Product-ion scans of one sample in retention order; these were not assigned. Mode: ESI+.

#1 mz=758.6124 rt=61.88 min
strong (>30%): 184.1430
medium (5-30%): 339.3403 341.2178 347.3658 364.2441 367.4071 463.2372 492.2536 496.5143 518.8750 558.6478 561.5792 574.0008 612.7058 617.6846 621.3787 633.5596 634.8693 699.5607 704.8187 712.7136 715.5170 717.2444 727.9415 739.8750 740.9193 745.6478
weak (<5%): 720.2791

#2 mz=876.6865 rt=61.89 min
strong (>30%): 184.0477 492.2519 493.4821 494.2729 531.7124 591.7885 593.3911 693.6007 789.5215 817.6072
medium (5-30%): 421.4252 464.1608 507.2257 520.5416 521.5769 592.7034 618.8005 637.5917 691.6075 735.6190 774.5903 816.4982 818.8478 833.5802 835.5516 849.5410 857.9884 867.3472

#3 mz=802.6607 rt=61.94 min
strong (>30%): 183.9683
medium (5-30%): 185.0036 186.0943 759.5614
weak (<5%): 465.4524 661.6182 679.7383 772.7933 784.7189

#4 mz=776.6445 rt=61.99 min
strong (>30%): 184.0242
medium (5-30%): 185.0147 186.0729
weak (<5%): 392.4807 591.6716 652.7616

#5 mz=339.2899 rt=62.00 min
strong (>30%): 247.2074 265.2096 339.2848
medium (5-30%): 109.1432 121.0497 135.0601
weak (<5%): 107.0964 125.0975 129.1526 137.1567 139.0586 143.1095 147.1122 153.1906 157.1923 163.1965 165.1561 175.1338 177.1406 181.2145 191.2222 205.1821 223.2316 237.1573 248.0497 266.2151 321.3704

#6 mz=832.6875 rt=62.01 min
strong (>30%): 448.4300 494.5445 554.4401 577.3504 620.5177 628.5781 773.5759 789.5886 799.6481 802.8206 814.7600
medium (5-30%): 184.1325 260.2936 342.1479 413.2898 490.5998 505.6027 538.5540 559.0001 568.3362 576.6152 617.6228 619.6287 648.6912 649.6797 791.5316 796.8636 810.5844

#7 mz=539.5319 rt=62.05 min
strong (>30%): 142.1803 281.3127 282.2446 299.3307
medium (5-30%): 124.0510 127.0949 128.1359 141.1339 151.0289 155.1794 169.1790 194.1942 213.2557 226.2702 240.2456 245.2381 259.2674 265.2858 283.2223 297.3201 298.3518 397.2247 413.6970 451.3927 479.4139 520.4450 521.7383 522.3857

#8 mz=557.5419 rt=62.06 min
strong (>30%): 131.0806 263.3307 318.1389 471.0416 496.3275 499.3466 515.4502
medium (5-30%): 203.8374 205.1634 245.2224 334.9069 396.3817 400.9548 405.4826 413.7123 486.0576 491.4062

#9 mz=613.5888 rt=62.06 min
strong (>30%): 221.2527 259.2699 297.3328 315.1766 353.3858 356.1411 358.1316 577.7855 596.5970
medium (5-30%): 160.9777 211.1980 225.2702 284.1674 295.0882 304.9350 307.7487 313.2933 357.2639 361.0261 373.2713 389.2016 404.3645 418.3367 425.3834 446.4601 483.2374 557.3672 595.5967

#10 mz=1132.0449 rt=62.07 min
strong (>30%): 449.1058 601.4572 663.0852 681.4000 775.0422 864.8884 1020.0596 1068.9579 1072.5243 1096.3052 1114.1139
medium (5-30%): 431.1885 443.6722 466.2859 500.1877 599.4426 653.1553 665.3831 717.6429 749.5967 790.7836 797.7668 818.6233 837.6514 885.9459 1021.1019 1043.8090 1114.8992

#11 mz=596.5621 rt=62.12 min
strong (>30%): 171.0945 354.2135 359.4227 442.4613 537.2914 568.3201 569.1541 579.3558 580.2346
medium (5-30%): 258.0439 357.2205 389.4562 405.0224 473.9704 474.9297 490.8670 507.9901 529.7812 540.0570 541.8281 544.8351 558.7028 572.0702 578.3107

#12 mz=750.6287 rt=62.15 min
strong (>30%): 184.0732
medium (5-30%): 185.0769 186.0776
weak (<5%): 124.9997 750.6329

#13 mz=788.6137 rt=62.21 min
strong (>30%): 184.0326 732.3677
medium (5-30%): 464.4139 475.2840 503.1902 504.4322 524.5988 731.3661 733.5956 754.2725 758.5018
weak (<5%): 166.0612 248.0012 319.2025 667.3009

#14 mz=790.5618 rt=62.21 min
strong (>30%): 184.0879 220.1271 322.3423 348.3009 522.5486 605.7189 666.4948 780.1912
medium (5-30%): 161.1021 389.2768 452.4735 506.2795 614.4784 680.5977 692.6086 734.4099 772.4921

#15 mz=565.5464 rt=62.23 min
strong (>30%): 135.0888 150.0525 289.3149 290.3080 307.0881 308.3336 309.3016 343.2720 509.4010 556.1680
medium (5-30%): 121.0294 137.1758 163.1842 168.2040 191.2471 225.2738 248.1799 257.1838 281.3520 298.3486 313.0504 313.8944 347.2710 522.2123 537.4291 548.5098 549.6246 553.4696

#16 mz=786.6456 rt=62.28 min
strong (>30%): 184.0657 731.3969
medium (5-30%): 461.1147 462.2715 488.4250 727.6624 744.7544 752.8093 764.4971 768.7225
weak (<5%): 365.2279 458.4421 487.1620 490.8052 499.9464 503.5320 504.5651 507.3174 518.7360 526.8970 562.7467 643.3711 675.4237 693.6476 697.2122 770.0636 775.0353 781.9673

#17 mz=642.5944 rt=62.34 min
strong (>30%): 369.2598 607.6880 624.6313 625.6929
medium (5-30%): 283.3053 339.3511 340.3777 341.2579 342.3417 343.3534 345.2226 355.2821 383.2926 397.3672 448.4677 453.4862 461.3042 467.5257 481.4724 495.6741 537.5270 544.3560 558.5145 582.5399 584.3609 599.5699 613.4595 623.3489

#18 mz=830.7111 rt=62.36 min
strong (>30%): 184.0607 491.2534 689.6042 775.6139 787.6132 812.7217
medium (5-30%): 198.9058 363.7017 442.2048 487.3527 489.4622 492.3027 504.2953 518.4632 527.4394 600.7527 620.4025 714.0437 739.9517 771.4514 786.7104 793.8096 811.7645
weak (<5%): 305.6854

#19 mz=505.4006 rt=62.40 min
strong (>30%): 280.9936 282.1316 283.1280 343.1421 415.1700
medium (5-30%): 221.1316 222.1050 223.0977 284.1940 312.9560 315.0337 340.9478 416.1385 417.2089 417.9792 446.7076 447.4572 449.4937 487.3991
weak (<5%): 469.8938

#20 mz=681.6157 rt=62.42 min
strong (>30%): 681.6205
medium (5-30%): 311.3227 341.3797 395.4445 537.6869 625.4984 645.5140 663.6664 664.5880
weak (<5%): 203.1353 383.2660 384.3020 385.2281 397.3209 408.2711 415.3219 417.3222 443.1977 477.4482 519.6193 523.4323 557.6301 583.4609 604.3219 609.4530 621.4388 646.7300 673.0743

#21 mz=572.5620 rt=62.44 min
strong (>30%): 572.5632
medium (5-30%): 438.2071 526.3162 530.4458 535.1964 554.7556
weak (<5%): 110.8541 173.1421 313.8079 387.1101 400.3532 427.7940 435.7441 460.0648 482.1674 513.5071 544.5273 555.5532 560.8333

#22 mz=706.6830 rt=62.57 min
strong (>30%): 184.0731
medium (5-30%): 580.3628
weak (<5%): 124.9994 185.0770 327.0786 411.3488 453.2157 454.2235 545.4606 579.3630

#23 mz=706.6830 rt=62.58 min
strong (>30%): 184.0777 565.6812 579.3752 580.4703 648.6571 689.6080
medium (5-30%): 407.4991 409.3731 411.4341 454.3562 461.4415 489.4383 545.6197 581.3624 601.6318 630.7213 646.5485 671.6686 688.6045
weak (<5%): 393.4505 437.2942 453.2091 463.4336 583.6548 608.3879 647.6228 650.8387 687.9384

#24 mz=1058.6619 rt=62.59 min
strong (>30%): 942.6732 1014.6407 1022.7423 1031.4413 1040.8873
medium (5-30%): 388.0472 389.9968 426.0511 446.6732 582.2704 591.7979 668.4008 669.1107 690.6512 712.1921 748.4652 777.4933 853.6094 870.3943 935.7748 998.7578 1011.7728 1016.0863 1016.9030 1020.8705 1028.0563 1036.0740 1049.5846

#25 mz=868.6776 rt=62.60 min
strong (>30%): 184.0064 850.8661
medium (5-30%): 460.0526 461.4454 464.3833 473.3059 482.2185 488.3814 503.3329 506.3923 530.4478 543.3455 545.3957 546.1882 571.3507 575.2115 636.5406 661.6648 683.8768 685.3607 770.6552 778.2178 781.5940 808.6106 809.7410 840.8235 849.6688 851.9033

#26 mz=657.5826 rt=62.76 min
strong (>30%): 313.2753 387.2671 389.2771 639.5938 657.5890
medium (5-30%): 215.0885 295.1997 331.3164 369.2724 565.5796 583.5582 601.6564
weak (<5%): 199.1817 201.0595 229.1670 264.9665 285.2810 309.2891 315.2733 341.3250 371.3468 375.4548 388.4669 405.2637 415.3224 417.3444 547.5657 575.5488

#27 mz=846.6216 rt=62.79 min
strong (>30%): 184.0731
medium (5-30%): 146.9817 185.0766 663.5677 787.5603
weak (<5%): 95.0858 104.1071 125.0000 186.0775 187.0817 307.3000 381.2131 399.2236 454.2137 492.3804 641.5858 661.6182 705.5045 748.5294

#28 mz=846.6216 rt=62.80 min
strong (>30%): 787.5991
medium (5-30%): 723.5468 748.6826
weak (<5%): 184.0551 290.1544 343.1728 399.2246 492.4922 580.3986 590.3967 617.6078 641.5950 643.7520 655.2863 659.7237 661.8664 666.8429 705.6993 713.4843 724.7150 788.7479 790.6952 803.2257 816.2010 823.9272 827.9619 828.8075 837.8834

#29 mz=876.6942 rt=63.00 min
strong (>30%): 183.9590 735.7847
medium (5-30%): 492.4831 693.7305 753.5397 817.6377 833.7295 858.6929
weak (<5%): 394.4519 464.4922 493.6615 518.4985 540.4338 589.5553 590.6922 591.6516 592.5568 637.4187 638.4089 670.0977 715.7069 736.5011 743.6774 784.6814 789.6938 794.8501 813.6191 816.6843

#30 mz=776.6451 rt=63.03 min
strong (>30%): 184.0081 184.9655
medium (5-30%): 185.9927
weak (<5%): 385.4131 591.6232 635.7672 652.6898 653.6217 678.5581

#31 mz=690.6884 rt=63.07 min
strong (>30%): 183.9962 265.2357 565.3809 579.3742 672.7172 673.5543
medium (5-30%): 266.2439 321.2561 322.2321 323.2354 352.3967 378.3460 407.4558 432.4072 439.5176 453.2562 505.3814 549.7034 551.5201 616.7999 630.5704 631.4772 654.7275 655.6202 660.9260 661.9654 672.0175 674.7486

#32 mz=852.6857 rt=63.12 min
strong (>30%): 184.0446 711.7743 793.6177 809.7802
medium (5-30%): 667.3862 669.7295 729.4016 754.6144 765.6144 808.8116 834.9836
weak (<5%): 185.0328 286.1375 484.4783 513.2615 558.4512 568.5964 571.4685 645.5288 646.5521 663.8544 689.8292 711.0621 749.3229 763.4124 794.9425 810.4833 835.6592

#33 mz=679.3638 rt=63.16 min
strong (>30%): 660.8513 661.6994 662.5237
medium (5-30%): 369.2477 423.4309 537.5870 581.2195 605.5147 615.7590 619.4554 623.4023
weak (<5%): 313.3781 634.7412

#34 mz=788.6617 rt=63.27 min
strong (>30%): 184.0490
medium (5-30%): 505.2839 507.2249 761.3947
weak (<5%): 158.0578 236.0791 351.7733 416.1510 434.3820 449.7997 455.1262 504.3213 534.3315 629.5493 642.6998 647.7803 664.7231 690.6564 700.4242 708.6058 709.8540 742.0747

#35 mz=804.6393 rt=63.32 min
strong (>30%): 663.6348
medium (5-30%): 183.9707 662.7639
weak (<5%): 184.9485 185.9612 605.7629 619.5787 661.6079 664.5751 680.8555 706.6244 744.8303 745.5496 761.5883 786.6945

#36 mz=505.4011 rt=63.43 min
strong (>30%): 176.0378 183.0863 283.0545 487.3996
medium (5-30%): 107.8572 123.0784 137.0708 199.0982 245.1364 249.2432 285.1404 329.1205 375.1830 398.0533 402.9838 427.2515 446.4407 461.2411 497.0354

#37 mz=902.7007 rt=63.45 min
strong (>30%): 184.0881 761.8008 842.5425 843.8296 859.7548 884.7781
medium (5-30%): 490.4117 492.5617 493.4111 504.4528 520.5195 532.7324 574.6690 577.1586 592.5704 664.8829 677.6254 679.5138 709.3497 716.0054 759.7400 831.8983 839.7838 840.8173 844.7815 866.7284 883.8236 885.7308

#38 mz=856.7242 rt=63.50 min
strong (>30%): 184.0210 797.6910 813.4434
medium (5-30%): 462.8514 496.3433 518.5602 556.6957 575.5184 658.4260 673.8032 715.7930 733.8159 769.5665 770.7939 771.9965 774.3496 798.8741 814.0782 814.6937 822.1884 829.3577 838.5671 839.5890
weak (<5%): 409.1735 470.4272 594.5055 674.4155 796.9884

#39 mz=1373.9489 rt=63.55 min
strong (>30%): 572.0339 575.8694 709.3105 798.0786 822.6414 910.6495 916.7416 1032.0448 1094.7296 1158.2314 1178.7186 1211.9995 1316.0812 1318.7527 1319.9716 1322.9944 1337.6218 1338.3353 1339.3535 1353.4626 1356.1791
medium (5-30%): 617.7444 772.0799 782.6213 827.0764 1072.6820 1153.9180 1166.3555

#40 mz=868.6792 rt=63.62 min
strong (>30%): 184.0561 587.5153 825.5811 850.8164
medium (5-30%): 198.1316 290.9243 464.4374 490.3843 494.6559 516.3657 528.2280 530.1686 584.2706 586.2926 589.7788 612.4537 634.4922 641.2977 673.4336 683.6189 685.8329 745.5835 781.6726 808.4095 809.7349 827.8873 850.0824 851.7872

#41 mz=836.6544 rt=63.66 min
strong (>30%): 654.6157 778.6083
medium (5-30%): 146.9818
weak (<5%): 184.0732 363.2899 364.2923 614.6221 632.6343

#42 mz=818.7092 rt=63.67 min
strong (>30%): 184.0732
medium (5-30%): 185.0768 186.0775
weak (<5%): 124.9998 187.0809

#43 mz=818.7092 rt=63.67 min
strong (>30%): 184.0509 185.0217 759.6598 800.8033
medium (5-30%): 186.1017 633.6707 720.6029
weak (<5%): 187.0742 429.0833 492.4123 552.4392 617.7403 631.6908 634.4707 677.6768 705.6198 758.6421 760.4807 762.7959 774.9279 775.7777 788.7427 801.7168 809.3745

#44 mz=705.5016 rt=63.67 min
strong (>30%): 327.0780 453.2189 579.3597 705.5012
medium (5-30%): 184.0732
weak (<5%): 185.0769

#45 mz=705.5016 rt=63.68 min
strong (>30%): 579.4026
medium (5-30%): 453.2343
weak (<5%): 580.0557

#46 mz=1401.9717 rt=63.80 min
strong (>30%): 547.5323 576.5137 603.1682 741.9519 763.5533 807.6571 838.0537 846.3654 976.8660 992.0541 1103.8679 1145.7948 1155.8793 1200.0895 1276.3958 1310.8688 1326.2549 1341.9669 1343.0233 1344.2081 1348.8438 1355.3464 1367.0046 1371.7917 1380.2191 1383.3536 1384.5753 1394.3979

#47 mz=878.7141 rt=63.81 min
strong (>30%): 695.5857 819.6841
medium (5-30%): 184.0818 413.3695 574.6892 604.6947 671.6901 672.5409 694.8972 696.7269 737.7489 791.4803 801.5797 820.7439 835.6967 841.7937 848.7803 855.1179 860.7369

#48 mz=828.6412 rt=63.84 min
strong (>30%): 184.0732
medium (5-30%): 185.0767 186.0776 687.6274
weak (<5%): 124.9998

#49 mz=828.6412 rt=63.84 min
strong (>30%): 184.0966 687.7230
medium (5-30%): 185.1231 819.3069
weak (<5%): 186.1443 332.0248 412.3915 505.9181 545.4215 559.7464 560.3825 561.6076 587.4646 593.2158 632.3589 646.1649 686.7090 704.6096 749.2399 768.8912 769.6554 770.7866 775.8840 785.6027 799.7516 810.7357 811.6785

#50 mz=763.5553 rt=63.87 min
strong (>30%): 184.0668
medium (5-30%): 185.0703 617.6518 639.7345 665.5029
weak (<5%): 186.0247 279.2505 283.9391 313.3724 379.3207 386.3759 511.5039 537.8165 551.5708 575.5189 578.6558 599.7448 619.2129 622.8101 640.7841 664.4955 667.4425 671.2397 703.6868 705.0106 725.5944 745.5885 746.6683

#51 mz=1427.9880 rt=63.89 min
strong (>30%): 574.5843 577.4761 602.6448 693.7433 722.0596 753.1051 835.7181 851.5925 879.6249 1190.2990 1200.0751 1227.3898 1352.1783 1368.3591 1369.1814 1392.3878 1399.1484 1400.2338 1410.2162 1411.2971
medium (5-30%): 614.5975 801.6090 836.4286 867.4521 1021.6661 1024.0916 1185.8872 1315.8127

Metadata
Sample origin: Homo sapiens
MS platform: LTQ Orbitrap Velos
This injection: extract: MPLEx chloroform/methanol, organic phase (lipids); strain: Calu-3; time: 12 h; method: lipidomics LC-MS/MS, positive mode, C18 column, LTQ Orbitrap Velos; treatment: mock infection; material: cultured lung cells, lipid extract
Study: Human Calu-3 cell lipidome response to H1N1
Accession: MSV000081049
